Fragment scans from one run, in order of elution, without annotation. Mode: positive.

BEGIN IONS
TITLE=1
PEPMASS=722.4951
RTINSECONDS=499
439.198 4
495.262 17
496.266 6
551.327 20
552.330 8
553.334 2
607.391 18
608.394 8
609.398 2
663.456 10
664.458 5
665.464 1
685.437 100
686.441 30
687.444 1
703.447 1
720.611 1
END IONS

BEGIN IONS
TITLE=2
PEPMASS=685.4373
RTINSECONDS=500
685.438 100
END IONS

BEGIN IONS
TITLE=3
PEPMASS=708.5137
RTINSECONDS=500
383.134 2
439.198 15
440.203 5
495.262 83
496.266 29
497.271 5
551.327 100
552.330 38
553.333 8
554.335 1
607.391 87
608.394 39
609.398 10
610.402 1
663.455 67
664.458 34
665.463 7
708.509 1
END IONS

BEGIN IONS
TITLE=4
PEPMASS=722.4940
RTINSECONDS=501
439.197 4
440.201 1
495.263 20
496.266 7
497.270 1
551.326 21
552.330 8
553.334 1
607.391 18
608.394 8
609.397 2
663.454 12
664.458 6
665.461 1
685.437 100
686.440 30
687.442 1
703.447 1
END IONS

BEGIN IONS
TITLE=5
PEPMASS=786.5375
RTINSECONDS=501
122.067 4
123.062 3
124.057 100
125.058 9
127.057 1
439.199 3
495.262 24
496.267 8
497.269 2
551.328 36
552.332 12
553.332 2
607.391 33
608.395 15
609.400 2
663.453 22
664.459 12
665.462 3
END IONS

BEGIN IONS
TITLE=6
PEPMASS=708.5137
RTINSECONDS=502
383.132 2
439.197 15
440.201 4
495.263 80
496.267 28
497.269 4
551.326 100
552.330 37
553.333 7
607.391 90
608.395 37
609.398 7
610.404 1
663.454 64
664.457 34
665.460 8
666.470 1
708.510 2
END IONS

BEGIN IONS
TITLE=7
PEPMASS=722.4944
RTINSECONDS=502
439.197 4
440.202 1
495.262 20
496.266 7
497.267 1
551.326 22
552.331 8
553.332 2
607.391 18
608.393 9
609.397 2
663.454 11
664.458 5
665.460 1
685.437 100
686.441 29
687.444 2
703.449 1
END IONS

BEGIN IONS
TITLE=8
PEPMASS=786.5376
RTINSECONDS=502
122.066 3
123.062 3
124.057 100
125.057 11
439.199 4
440.202 1
495.261 25
496.267 8
497.268 2
551.326 32
552.331 11
553.334 3
607.391 31
608.393 13
609.394 4
663.453 20
664.458 11
665.462 3
END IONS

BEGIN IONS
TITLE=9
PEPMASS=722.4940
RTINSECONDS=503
439.197 5
440.202 1
495.263 23
496.266 8
497.270 1
551.327 24
552.331 9
553.334 2
607.391 21
608.393 9
609.398 2
663.456 13
664.457 6
665.461 1
685.438 100
686.441 29
687.445 1
703.449 2
END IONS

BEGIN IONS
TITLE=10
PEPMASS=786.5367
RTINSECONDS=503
122.066 3
123.061 3
124.057 100
125.058 10
130.130 1
439.197 4
495.264 26
496.267 7
497.266 2
551.327 33
552.330 13
553.334 2
607.391 35
608.394 15
609.402 4
663.454 27
664.459 11
665.459 3
END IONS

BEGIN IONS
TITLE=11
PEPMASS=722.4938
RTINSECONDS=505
439.198 6
440.201 2
495.262 29
496.266 9
497.268 2
551.326 27
552.330 11
553.332 2
607.391 22
608.393 10
609.396 2
663.454 15
664.458 7
665.461 1
685.437 100
686.441 29
687.444 1
703.446 1
END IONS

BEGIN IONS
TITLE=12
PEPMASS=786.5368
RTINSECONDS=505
122.066 3
123.062 3
124.057 100
125.058 8
439.199 3
495.263 23
496.266 7
497.268 1
551.328 33
552.328 13
553.334 2
607.390 32
608.393 13
609.397 3
663.454 26
664.458 13
665.462 3
END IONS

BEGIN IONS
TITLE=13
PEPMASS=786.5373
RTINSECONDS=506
122.067 3
123.062 3
124.057 100
125.058 10
439.200 3
440.202 1
495.262 25
496.265 7
497.272 1
551.326 34
552.330 12
553.332 3
607.390 30
608.394 13
609.398 3
663.455 23
664.458 12
665.463 3
END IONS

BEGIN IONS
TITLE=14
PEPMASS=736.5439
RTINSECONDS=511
74.058 100
245.206 60
439.204 28
450.373 80
451.369 65
452.373 60
479.346 43
495.260 76
496.269 30
551.324 100
607.399 49
608.394 40
663.451 71
664.455 28
733.487 33
733.576 98
734.585 74
734.631 73
END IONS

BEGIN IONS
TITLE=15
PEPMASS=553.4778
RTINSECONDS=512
160.051 1
194.165 2
205.062 2
222.204 1
225.027 1
237.094 1
283.253 1
550.625 29
551.287 1
551.351 2
551.467 2
551.629 12
553.478 100
END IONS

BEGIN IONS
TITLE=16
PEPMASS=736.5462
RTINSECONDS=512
74.058 29
121.071 24
137.104 27
245.210 29
405.343 21
450.368 91
451.369 75
452.373 32
479.337 36
551.307 17
607.400 23
715.670 17
716.664 21
733.573 100
733.663 48
734.442 19
734.595 70
END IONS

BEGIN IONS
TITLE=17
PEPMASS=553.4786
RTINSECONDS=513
95.052 2
123.011 2
223.045 2
275.145 2
283.249 4
294.161 2
296.318 2
299.055 2
355.061 2
550.533 2
550.626 36
551.268 2
551.367 2
551.488 3
551.629 16
553.478 100
END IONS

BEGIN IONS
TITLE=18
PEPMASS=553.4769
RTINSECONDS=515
123.089 2
283.247 2
284.253 1
298.339 2
311.283 2
355.060 2
550.537 2
550.628 36
551.345 2
551.383 2
551.453 2
551.628 12
553.479 100
END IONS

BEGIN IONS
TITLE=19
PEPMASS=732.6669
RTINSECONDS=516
109.068 8
121.072 22
147.090 9
189.145 8
245.210 33
257.209 8
286.206 9
405.340 16
433.301 37
434.306 19
450.369 100
451.368 34
479.337 8
688.441 8
714.651 12
729.549 39
730.552 31
732.668 31
END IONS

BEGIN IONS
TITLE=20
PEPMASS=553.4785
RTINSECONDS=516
147.089 2
223.045 1
237.090 2
267.100 1
283.251 2
296.325 3
489.460 1
550.625 34
551.242 2
551.310 2
551.357 3
551.435 2
551.631 17
553.477 100
END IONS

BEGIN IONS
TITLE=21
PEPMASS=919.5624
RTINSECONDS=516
477.258 12
491.243 10
506.260 21
518.224 12
535.235 13
536.236 13
563.262 18
578.287 43
579.290 14
591.260 29
592.262 21
604.267 20
622.275 34
623.285 10
901.549 30
902.562 19
903.568 10
919.562 100
END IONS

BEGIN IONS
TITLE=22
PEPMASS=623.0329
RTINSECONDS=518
125.963 7
289.930 10
331.942 7
351.952 6
353.948 4
393.963 22
395.961 7
413.970 12
415.966 10
455.978 18
457.980 6
475.990 17
477.986 32
540.004 86
541.007 12
558.014 27
620.705 11
623.032 100
END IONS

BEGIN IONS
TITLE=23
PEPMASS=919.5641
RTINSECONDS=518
477.260 13
503.245 8
506.266 10
531.243 10
536.240 10
563.268 15
578.293 29
579.289 13
580.293 8
591.260 34
592.264 10
604.265 10
622.279 25
623.277 9
677.304 8
901.551 21
902.555 16
919.563 100
END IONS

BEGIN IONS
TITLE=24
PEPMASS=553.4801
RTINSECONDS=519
123.011 5
125.033 5
195.078 5
237.096 8
282.266 4
283.249 10
294.305 4
296.321 7
298.332 9
355.064 7
550.625 100
551.317 8
551.630 48
553.474 64
END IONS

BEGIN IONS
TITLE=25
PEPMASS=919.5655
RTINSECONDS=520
477.259 11
506.266 14
531.235 10
535.229 12
563.265 11
578.288 34
579.293 11
591.257 57
592.262 26
604.266 11
622.274 27
623.279 10
651.288 10
677.297 13
901.555 26
902.559 24
903.572 11
919.564 100
END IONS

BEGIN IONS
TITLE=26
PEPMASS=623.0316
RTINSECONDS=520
289.930 5
291.924 5
329.945 5
331.942 12
351.950 6
353.947 6
393.963 18
413.973 13
415.965 13
455.982 15
475.989 14
477.984 36
478.981 7
540.004 100
541.009 9
558.013 27
620.708 15
623.031 98
END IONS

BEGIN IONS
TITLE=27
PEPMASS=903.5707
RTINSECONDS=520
460.222 6
492.256 6
515.242 7
519.237 12
520.242 49
521.247 19
533.260 8
548.275 13
575.266 13
576.270 11
593.271 7
606.284 48
607.288 15
635.286 12
885.557 23
886.563 28
887.566 14
903.567 100
END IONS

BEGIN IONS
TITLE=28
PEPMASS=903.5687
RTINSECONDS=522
460.225 7
492.248 9
515.236 6
519.237 17
520.244 48
521.245 15
547.267 6
548.279 7
575.265 11
593.276 9
606.283 46
607.287 15
608.286 5
635.288 9
885.557 29
886.562 28
887.561 11
903.568 100
END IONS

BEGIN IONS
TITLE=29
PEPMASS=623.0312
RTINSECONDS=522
269.922 7
287.935 6
289.930 7
290.914 8
331.943 14
353.949 6
393.965 17
413.970 12
415.966 8
455.984 15
457.975 7
475.988 24
477.985 35
540.003 91
541.011 7
558.016 33
620.707 13
623.031 100
END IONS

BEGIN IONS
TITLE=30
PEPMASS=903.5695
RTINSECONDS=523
460.220 9
492.251 16
515.240 7
519.236 21
520.243 49
521.247 17
547.276 5
548.278 7
575.263 13
606.283 54
607.287 27
608.284 5
635.287 8
885.559 25
886.565 21
887.570 12
901.560 5
903.569 100
END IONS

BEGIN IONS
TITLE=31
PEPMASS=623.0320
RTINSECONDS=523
269.923 7
289.931 9
290.913 6
331.941 10
373.955 7
393.961 20
413.973 10
415.964 10
455.979 19
457.977 6
475.991 22
477.984 33
540.003 98
541.006 12
558.014 28
602.017 6
620.709 14
623.032 100
END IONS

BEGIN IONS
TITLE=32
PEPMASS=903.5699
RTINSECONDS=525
460.216 9
492.249 15
505.219 8
515.242 8
519.240 17
520.245 49
521.253 17
548.278 10
575.266 19
576.265 10
593.274 12
606.283 55
607.288 19
661.304 12
885.556 27
886.563 30
887.565 12
903.570 100
END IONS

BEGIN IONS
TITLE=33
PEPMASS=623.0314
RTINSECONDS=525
289.929 5
329.948 5
331.944 8
351.951 9
352.938 6
353.945 7
393.964 23
413.970 14
415.965 14
455.982 18
475.993 21
477.987 42
478.984 6
540.005 94
541.013 8
558.017 29
620.708 20
623.033 100
END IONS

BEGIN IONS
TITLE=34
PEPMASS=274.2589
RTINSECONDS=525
88.041 10
106.054 7
230.125 5
254.234 12
256.244 14
274.258 100
END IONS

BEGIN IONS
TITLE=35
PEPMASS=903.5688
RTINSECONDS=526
460.220 8
492.247 8
515.243 7
519.237 13
520.242 39
521.248 12
548.275 10
575.264 20
576.266 8
593.277 7
606.284 41
607.288 15
661.306 16
662.306 8
885.554 22
886.563 28
887.565 12
903.568 100
END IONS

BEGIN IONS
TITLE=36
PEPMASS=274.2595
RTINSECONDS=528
88.042 11
102.054 5
106.053 9
212.218 8
254.229 11
256.246 19
272.248 8
274.259 100
END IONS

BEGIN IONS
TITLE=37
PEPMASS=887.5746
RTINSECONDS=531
473.238 1
515.239 1
533.252 1
547.269 1
575.265 4
591.258 2
592.260 1
593.274 5
594.282 2
609.265 1
718.586 1
827.547 3
828.551 3
870.565 1
884.713 1
885.561 3
885.688 1
887.573 100
END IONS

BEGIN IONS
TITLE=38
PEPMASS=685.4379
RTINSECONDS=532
239.076 3
264.254 11
265.235 5
282.265 23
283.271 5
300.277 6
318.297 3
384.375 6
630.612 4
666.648 15
667.642 11
683.528 5
683.564 6
683.627 5
685.438 100
END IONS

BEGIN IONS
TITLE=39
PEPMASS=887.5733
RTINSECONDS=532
473.232 1
515.248 1
517.253 1
533.252 1
575.265 3
576.266 2
591.260 1
592.267 1
593.275 4
594.267 1
609.269 1
827.550 3
828.558 2
855.549 1
869.553 1
885.560 2
887.574 100
END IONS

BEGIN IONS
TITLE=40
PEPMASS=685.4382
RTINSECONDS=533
81.034 3
264.253 5
270.267 3
282.263 16
283.272 3
300.277 9
301.278 4
384.367 3
648.615 4
649.623 3
666.640 16
667.651 5
668.645 4
682.535 4
683.551 4
683.622 7
685.437 100
END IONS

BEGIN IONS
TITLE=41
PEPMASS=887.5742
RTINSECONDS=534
459.211 1
515.241 1
533.254 1
575.268 1
576.268 1
592.269 2
593.275 3
594.276 1
609.261 1
827.555 3
828.551 1
855.551 1
856.549 1
869.568 1
870.559 1
885.549 2
887.574 100
END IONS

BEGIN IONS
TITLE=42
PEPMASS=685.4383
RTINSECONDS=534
264.249 4
282.264 12
283.269 5
300.280 7
317.229 3
585.443 3
619.526 3
648.629 6
666.641 12
667.647 6
683.422 3
683.559 4
683.597 5
685.438 100
END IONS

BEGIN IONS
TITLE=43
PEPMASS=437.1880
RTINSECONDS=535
123.011 5
193.065 10
251.106 6
267.101 6
435.205 8
437.187 100
END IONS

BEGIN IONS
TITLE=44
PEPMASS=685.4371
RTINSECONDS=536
264.257 4
282.267 17
300.281 6
666.631 11
667.627 4
682.268 3
682.545 4
682.629 3
683.442 4
683.582 7
685.438 100
END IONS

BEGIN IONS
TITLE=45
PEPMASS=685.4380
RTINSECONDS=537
233.063 4
264.251 5
265.233 6
279.110 4
282.267 14
295.136 4
300.280 5
301.280 3
648.621 3
666.617 5
667.639 7
683.576 6
685.437 100
END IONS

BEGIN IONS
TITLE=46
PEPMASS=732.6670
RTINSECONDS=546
121.072 12
133.075 4
206.133 9
220.147 4
245.207 17
246.213 5
321.225 5
405.346 9
406.348 7
433.300 26
434.303 9
450.368 100
451.370 26
452.370 4
676.590 6
729.562 19
730.559 8
730.616 11
END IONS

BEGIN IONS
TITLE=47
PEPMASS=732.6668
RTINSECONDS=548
121.072 22
147.090 7
206.132 8
245.208 8
271.224 7
319.213 7
405.348 12
406.341 7
433.304 32
434.304 8
450.369 100
451.370 43
452.382 6
714.657 6
729.575 27
730.549 12
730.612 13
732.663 19
END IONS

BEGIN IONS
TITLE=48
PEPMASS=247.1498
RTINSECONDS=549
83.024 1
107.027 6
124.057 100
125.063 6
148.060 35
149.063 4
165.088 12
189.091 2
END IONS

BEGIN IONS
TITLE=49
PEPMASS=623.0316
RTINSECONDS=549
289.929 6
291.926 4
331.942 8
351.951 5
353.945 5
393.964 20
413.969 12
415.965 11
455.984 15
457.975 5
475.989 18
477.985 32
540.003 92
541.005 8
558.015 30
620.703 4
623.033 100
END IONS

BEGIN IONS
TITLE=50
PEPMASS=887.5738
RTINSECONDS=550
459.211 2
473.231 2
487.243 1
515.241 5
516.245 3
517.257 1
533.253 1
547.271 2
575.265 21
576.266 8
577.267 2
593.273 3
827.551 3
828.555 2
869.562 2
870.564 1
885.556 16
887.573 100
END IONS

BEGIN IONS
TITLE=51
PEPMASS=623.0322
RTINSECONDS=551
289.930 5
331.943 8
351.951 5
353.947 4
373.954 4
393.960 17
413.972 11
415.965 13
455.983 17
457.980 5
475.988 18
477.986 31
478.983 4
540.004 80
541.007 10
558.015 24
620.706 4
623.031 100
END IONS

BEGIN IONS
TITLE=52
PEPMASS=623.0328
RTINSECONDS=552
289.932 5
331.941 8
333.940 4
351.950 6
352.936 3
393.964 16
413.971 9
415.966 11
455.981 14
457.976 5
475.989 17
477.985 30
478.985 5
540.004 79
541.007 8
558.014 25
623.032 100
END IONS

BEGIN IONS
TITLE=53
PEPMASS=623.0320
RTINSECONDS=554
289.930 7
290.917 6
331.942 13
333.942 5
351.951 9
373.957 5
393.962 21
413.968 13
415.965 14
455.982 16
457.977 4
475.992 20
477.987 32
478.985 4
540.004 90
541.005 10
558.014 30
623.030 100
END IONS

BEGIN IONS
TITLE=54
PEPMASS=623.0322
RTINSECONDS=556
269.923 4
289.928 7
329.947 5
331.943 11
351.950 10
353.943 4
393.961 20
413.970 14
415.967 11
455.983 13
457.977 6
475.989 21
477.985 29
540.004 86
541.006 7
558.014 28
623.032 100
END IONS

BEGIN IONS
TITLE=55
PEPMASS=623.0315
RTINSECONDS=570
269.921 5
289.930 7
331.943 13
351.950 9
353.945 5
373.956 5
393.962 22
413.970 15
415.965 15
455.983 20
457.979 7
475.990 23
477.985 38
478.982 5
540.004 100
541.007 10
558.015 33
623.031 100
END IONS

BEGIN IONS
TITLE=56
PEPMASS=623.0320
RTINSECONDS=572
269.920 4
289.929 6
331.943 10
351.950 7
353.945 5
393.963 17
413.970 11
415.966 12
455.982 16
457.977 5
475.989 17
477.985 32
540.004 83
541.007 11
558.014 30
623.031 100
END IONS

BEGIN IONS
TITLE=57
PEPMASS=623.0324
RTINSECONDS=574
289.930 5
331.942 10
351.951 6
393.962 18
413.971 11
415.966 11
455.983 15
457.978 6
475.989 19
477.985 31
478.983 4
540.003 82
541.008 8
558.015 27
623.032 100
END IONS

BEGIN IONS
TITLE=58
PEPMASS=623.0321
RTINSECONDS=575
287.934 4
289.929 5
290.914 4
331.943 9
351.950 7
393.961 18
413.970 11
415.966 11
455.982 16
457.978 5
475.989 18
477.985 32
478.984 4
540.004 85
541.006 10
558.014 28
623.032 100
END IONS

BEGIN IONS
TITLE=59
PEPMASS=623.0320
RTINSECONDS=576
269.924 4
289.930 5
331.943 10
351.950 7
353.946 4
373.957 4
393.963 19
413.970 12
415.965 12
455.982 18
457.979 6
475.989 19
477.985 34
540.003 87
541.007 11
558.014 28
623.031 100
END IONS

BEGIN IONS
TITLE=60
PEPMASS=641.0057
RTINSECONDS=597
602.027 100
603.026 19
622.031 24
END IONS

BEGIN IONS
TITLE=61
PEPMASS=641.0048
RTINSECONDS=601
602.020 100
603.032 18
622.035 30
END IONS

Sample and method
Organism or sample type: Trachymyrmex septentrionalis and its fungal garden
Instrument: impact HD
Study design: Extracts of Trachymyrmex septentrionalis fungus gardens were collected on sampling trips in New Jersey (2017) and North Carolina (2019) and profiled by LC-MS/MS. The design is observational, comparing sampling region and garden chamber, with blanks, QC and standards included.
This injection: latitude and longitude as deposited: 34.59 N, 78.45 W; extract: dichloromethane:methanol 2:1; material: fungus garden
Study: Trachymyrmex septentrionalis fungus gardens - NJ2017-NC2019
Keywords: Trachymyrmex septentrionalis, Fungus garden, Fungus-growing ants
